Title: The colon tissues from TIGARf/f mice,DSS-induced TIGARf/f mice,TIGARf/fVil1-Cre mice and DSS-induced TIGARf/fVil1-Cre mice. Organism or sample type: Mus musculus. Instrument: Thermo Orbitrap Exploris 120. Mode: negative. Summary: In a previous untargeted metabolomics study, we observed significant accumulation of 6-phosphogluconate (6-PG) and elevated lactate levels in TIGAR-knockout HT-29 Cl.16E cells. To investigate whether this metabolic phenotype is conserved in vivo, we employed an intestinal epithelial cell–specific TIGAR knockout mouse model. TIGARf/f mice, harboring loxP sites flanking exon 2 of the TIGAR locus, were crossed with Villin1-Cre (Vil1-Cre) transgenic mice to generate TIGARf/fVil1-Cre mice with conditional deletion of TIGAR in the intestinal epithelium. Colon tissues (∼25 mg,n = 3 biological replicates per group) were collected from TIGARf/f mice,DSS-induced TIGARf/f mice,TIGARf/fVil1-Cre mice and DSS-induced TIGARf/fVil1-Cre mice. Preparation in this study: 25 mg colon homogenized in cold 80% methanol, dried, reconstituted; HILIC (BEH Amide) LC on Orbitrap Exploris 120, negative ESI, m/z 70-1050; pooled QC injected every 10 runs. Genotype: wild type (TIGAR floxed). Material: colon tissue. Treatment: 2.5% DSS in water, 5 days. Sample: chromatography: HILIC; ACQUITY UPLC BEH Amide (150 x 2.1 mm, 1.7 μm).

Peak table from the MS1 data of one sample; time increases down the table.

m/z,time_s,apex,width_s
300.040,276,1.1e6,1
159.905,276,9.9e5,1
161.842,276,6.2e5,2
194.906,276,5.5e5,1
192.959,276,5.1e5,12
96.922,276,3.1e5,3
158.847,276,2.1e5,6
86.025,276,2.1e5,3
194.956,276,1.7e5,13
330.069,276,1.7e5,1
258.055,276,1.6e5,3
146.046,276,1.4e5,2
114.921,277,9.6e5,5
139.897,277,9.0e5,4
186.925,277,8.2e5,1
262.784,277,4.8e5,1
268.801,277,4.7e5,1
171.889,277,4.3e5,1
270.798,277,3.3e5,1
202.803,277,3.1e5,1
264.781,277,2.9e5,1
266.804,277,2.8e5,1
210.842,277,2.5e5,1
260.787,277,2.2e5,1
152.884,277,1.6e5,1
284.775,277,1.6e5,1
143.892,277,1.5e5,4
283.069,277,1.4e5,2
266.778,277,1.3e5,2
150.887,277,1.2e5,1
201.802,277,9.0e5,2
193.854,277,7.2e5,1
119.947,277,6.5e5,2
143.869,277,6.2e5,1
141.895,277,4.8e5,4
198.908,277,3.9e5,1
145.865,277,3.9e5,1
173.886,277,3.8e5,1
137.892,277,3.4e5,2
118.993,277,3.1e5,4
193.816,277,2.9e5,2
203.087,277,2.7e5,2
206.975,277,2.7e5,1
175.828,277,2.5e5,5
232.965,277,2.1e5,1
147.861,277,2.0e5,1
213.951,277,1.9e5,1
200.905,277,1.5e5,2
178.823,277,1.4e5,5
225.927,277,1.1e6,2
171.831,277,4.5e5,2
154.869,277,1.7e5,3
259.816,278,9.7e5,3
220.873,278,3.2e5,2
256.822,278,2.0e5,3
258.819,278,2.0e5,3
253.827,278,1.7e5,3
220.845,278,1.6e5,3
184.010,278,1.5e5,24
177.903,278,1.3e5,6
190.859,278,1.1e6,3
144.866,278,8.9e5,3
263.889,278,8.2e5,3
192.856,278,7.4e5,3
146.863,278,6.5e5,3
247.892,278,2.4e5,2
83.025,278,2.0e5,12
223.840,278,1.9e5,3
186.864,278,1.7e5,3
130.992,278,1.3e5,5
217.878,278,4.2e5,3
121.944,278,2.1e5,6
123.902,278,1.6e5,18
171.885,278,4.6e5,3
164.836,278,1.7e5,4
119.947,279,5.9e5,4
118.993,279,2.6e5,32
173.882,279,1.3e5,3
244.897,279,2.7e5,3
214.783,279,1.3e5,4
198.904,280,1.7e5,3
201.848,280,4.3e5,4
190.051,280,1.8e5,2
112.986,280,1.0e6,3
89.024,280,4.5e5,2
396.218,280,2.4e5,58
524.299,281,2.2e5,3
89.024,282,4.5e5,8
227.044,282,2.7e5,3
152.002,282,5.3e5,3
146.046,282,1.3e5,3
189.067,283,6.6e5,2
87.009,283,4.8e5,14
222.135,283,4.2e5,2
213.017,283,3.3e5,3
219.978,283,2.8e5,23
129.019,283,2.7e5,3
188.083,283,2.4e5,2
211.929,283,2.2e5,3
86.025,283,2.1e5,3
177.040,283,1.6e5,3
122.976,283,1.6e5,5
99.009,283,1.5e5,9
238.948,283,1.4e5,2
160.007,283,6.1e5,2
299.006,283,5.8e5,24
244.985,283,5.0e5,2
410.314,283,2.3e5,25
70.030,283,2.3e5,3
116.973,283,2.3e5,24
117.019,283,1.3e5,3
255.026,284,2.2e5,2
134.895,284,6.2e5,1
169.834,285,4.7e5,7
167.837,285,3.3e5,6
153.869,285,3.1e5,5
243.899,285,2.7e5,3
160.842,285,2.6e5,7
136.892,285,2.4e5,8
162.839,285,2.4e5,6
155.866,285,2.1e5,5
197.808,285,1.6e5,2
209.949,285,1.3e5,3
146.863,285,1.4e5,5
165.837,285,4.5e5,6
112.986,286,8.8e5,5
112.923,286,4.8e5,1
195.855,286,9.1e5,12
120.032,286,3.4e5,3
190.859,286,2.5e5,5
144.866,286,2.2e5,6
192.856,286,1.6e5,6
119.947,286,4.8e5,2
163.840,286,4.5e5,7
116.929,286,3.4e5,3
171.835,287,5.7e5,12
176.826,287,8.8e5,12
199.850,287,7.4e5,12
201.848,287,3.1e5,12
173.831,288,6.1e5,12
120.032,288,3.1e5,1
374.992,288,2.4e5,24
218.958,289,1.7e5,25
216.781,289,1.5e5,11
214.783,289,1.4e5,12
120.032,289,3.4e5,3
175.828,290,2.1e5,12
283.029,290,1.3e5,22
463.012,291,1.7e5,20
89.024,291,4.2e5,2
83.025,292,1.8e5,10
121.944,292,1.6e5,10
119.947,293,5.0e5,3
120.032,294,3.5e5,2
93.021,294,2.0e5,12
112.986,294,1.0e6,2
89.024,294,4.6e5,3
189.067,294,4.2e5,6
87.045,294,4.0e5,2
87.009,295,2.6e5,7
119.017,295,2.2e5,20
116.929,295,4.0e5,7
202.026,295,1.5e5,24
381.009,296,2.5e5,22
158.939,296,6.0e5,18
223.020,296,2.1e5,22
123.902,296,1.4e5,30
387.026,296,1.3e5,16
242.078,296,9.8e5,2
112.986,296,9.3e5,3
109.041,296,1.7e5,2
143.991,297,2.8e5,19
188.083,297,1.8e5,10
120.032,298,3.2e5,3
119.947,298,3.9e5,1
185.043,298,6.0e5,2
261.029,298,2.0e5,2
116.929,299,3.6e5,4
112.986,299,8.9e5,2
305.023,299,2.4e5,19
243.062,300,2.5e5,2
112.986,301,8.2e5,2
127.957,301,1.6e5,5
172.947,301,1.4e5,2
115.021,302,7.5e5,3
217.012,302,5.2e5,2
120.032,302,3.5e5,7
359.027,302,2.3e5,3
114.024,302,2.0e5,3
425.065,302,1.5e5,2
277.024,302,9.4e5,3
307.035,302,4.7e5,3
146.983,302,3.8e5,5
389.037,302,3.2e5,3
313.052,302,3.2e5,3
205.963,302,2.0e5,5
241.974,302,1.8e5,4
261.047,302,1.5e5,3
419.048,302,1.3e5,2
501.051,302,1.3e5,2
87.009,303,8.4e5,1
71.014,303,6.8e5,3
199.978,303,2.8e5,4
395.054,303,2.0e5,3
225.957,303,2.0e5,4
203.087,303,3.7e5,2
257.984,303,2.8e5,4
189.976,303,1.5e5,5
244.968,303,3.4e5,3
155.952,303,3.1e5,4
171.015,303,2.8e5,5
99.926,303,2.7e5,5
204.965,303,2.3e5,5
174.962,303,1.4e5,4
87.009,303,6.7e5,2
236.079,304,1.4e5,2
103.040,304,8.0e5,1
73.030,304,4.6e5,3
329.017,304,2.5e5,5
188.911,304,1.6e5,5
110.061,304,1.8e5,7
154.051,304,8.6e5,7
119.035,304,2.1e5,9
376.086,305,8.4e5,6
184.062,305,2.8e5,6
124.040,305,1.5e5,6
152.072,305,1.5e5,6
312.130,305,1.8e5,2
348.104,305,1.7e5,6
176.843,306,1.3e5,42
222.098,306,6.3e5,3
258.075,306,4.4e5,3
285.094,306,1.9e5,2
164.072,306,4.1e5,5
321.130,306,3.8e5,2
210.038,306,3.3e5,3
112.986,307,1.1e6,3
274.985,307,1.3e5,3
155.983,307,1.3e5,3
180.028,307,8.7e5,4
219.039,307,6.8e5,3
254.034,307,2.8e5,2
256.014,307,2.4e5,4
374.992,307,2.1e5,26
142.999,307,1.3e5,8
188.020,307,3.4e5,29
141.021,307,1.4e5,2
174.992,308,2.6e5,29
381.008,308,2.5e5,26
221.067,308,1.9e5,6
192.959,308,1.4e5,22
219.978,308,1.9e5,26
112.986,309,1.0e6,1
112.986,310,1.0e6,2
130.087,310,5.6e5,4
212.090,310,1.3e5,4
87.009,311,3.5e5,6
116.973,311,2.2e5,8
119.017,311,2.5e5,9
463.011,311,1.4e5,26
141.021,311,1.3e5,2
357.061,312,5.2e5,2
83.025,312,2.3e5,17
111.020,312,1.7e5,7
379.043,312,1.4e5,2
112.923,312,2.2e5,3
305.023,312,3.4e5,30
254.034,312,1.8e5,3
143.991,313,5.7e5,8
112.986,313,9.5e5,2
87.009,313,3.5e5,2
162.940,314,2.8e5,10
127.001,314,1.9e5,6
189.040,314,7.1e5,3
129.019,314,2.1e5,3
118.993,316,2.3e5,13
282.084,316,5.0e5,2
112.922,316,2.1e5,4
202.026,316,1.6e5,27
111.020,316,4.3e5,2
83.025,316,2.4e5,6
130.051,317,6.3e5,2
88.040,317,3.6e5,2
215.028,317,1.7e5,2
352.124,317,1.6e5,3
111.020,317,6.4e5,2
176.002,317,3.1e5,2
213.017,317,2.6e5,9
487.237,317,2.2e5,2
276.073,317,1.4e5,3
167.878,318,2.4e5,32
129.019,318,1.9e5,1
221.031,318,1.7e5,5
84.009,318,1.7e5,4
119.035,318,1.6e5,3
119.017,318,5.2e5,7
287.994,318,4.6e5,7
75.009,318,3.7e5,4
117.019,318,2.9e5,3
177.040,318,2.6e5,3
99.009,318,2.5e5,3
159.030,318,1.8e5,3
72.993,318,1.7e5,6
232.975,318,1.6e5,27
196.994,318,1.5e5,24
147.030,318,1.3e5,3
130.087,319,4.8e5,4
169.062,319,1.3e5,2
112.986,319,1.1e6,3
218.006,319,5.9e5,54
299.006,319,6.6e5,27
158.939,320,5.8e5,30
169.878,320,2.0e5,57
116.035,320,4.6e5,2
396.982,320,1.3e5,24
222.098,321,5.2e5,2
258.075,321,2.3e5,2
242.966,321,2.0e5,51
112.922,321,2.0e5,3
143.991,322,6.1e5,16
112.922,322,1.9e5,3
83.025,323,2.3e5,8
240.970,323,3.4e5,28
220.996,323,2.1e5,28
236.971,323,4.1e5,31
203.023,323,2.0e5,28
88.040,324,2.0e5,2
87.020,324,1.5e5,1
234.976,324,1.1e6,32
283.029,324,1.5e5,26
134.047,325,1.1e6,2
302.055,325,5.8e5,2
75.009,325,2.0e5,1
478.986,325,1.5e5,25
102.028,325,1.5e5,2
257.043,325,2.4e5,5
165.034,326,8.6e5,2
221.067,326,3.0e5,4
112.922,326,2.0e5,2
284.062,326,1.8e5,5
113.024,326,1.8e5,5
112.986,326,1.1e6,3
162.940,327,4.0e5,15
186.002,327,3.7e5,5
183.027,327,4.8e5,5
75.009,327,2.0e5,3
531.351,328,3.2e5,3
118.993,328,2.0e5,10
87.020,328,4.4e5,7
98.025,329,4.6e5,2
112.986,329,1.0e6,2
126.020,329,3.3e5,1
154.037,329,2.2e5,4
160.062,329,1.9e5,2
214.008,329,1.7e5,4
84.991,329,1.5e5,55
82.030,329,1.3e5,1
129.031,329,2.3e5,3
86.025,329,1.8e5,4
126.020,330,4.2e5,2
144.030,330,3.7e5,5
229.008,330,2.3e5,4
112.986,330,9.5e5,1
82.030,330,2.1e5,2
112.923,330,1.7e5,16
299.073,331,1.3e5,3
112.986,332,9.3e5,5
251.071,332,3.2e5,2
181.048,332,8.8e5,2
138.042,332,4.8e5,2
139.026,332,1.5e5,2
119.017,332,2.5e5,1
172.958,333,1.9e5,26
154.947,333,1.8e5,25
83.025,333,2.4e5,4
403.000,333,1.4e5,29
410.094,333,1.2e5,1
75.009,333,6.5e5,1
392.081,333,4.4e5,2
757.519,333,1.6e5,1
130.051,333,1.6e5,2
498.355,334,2.3e5,2
204.078,334,2.2e5,20
221.031,334,8.7e5,1
119.017,334,6.5e5,2
154.051,334,5.9e5,1
223.020,334,5.1e5,29
263.097,334,5.1e5,1
244.083,334,4.1e5,1
87.009,334,3.5e5,7
126.056,334,2.8e5,1
82.030,334,2.8e5,2
233.087,334,2.6e5,1
216.088,334,2.0e5,1
234.098,334,1.9e5,2
116.035,334,1.9e5,5
249.150,334,1.7e5,4
179.056,334,1.7e5,3
112.040,334,1.6e5,1
119.035,334,1.6e5,2
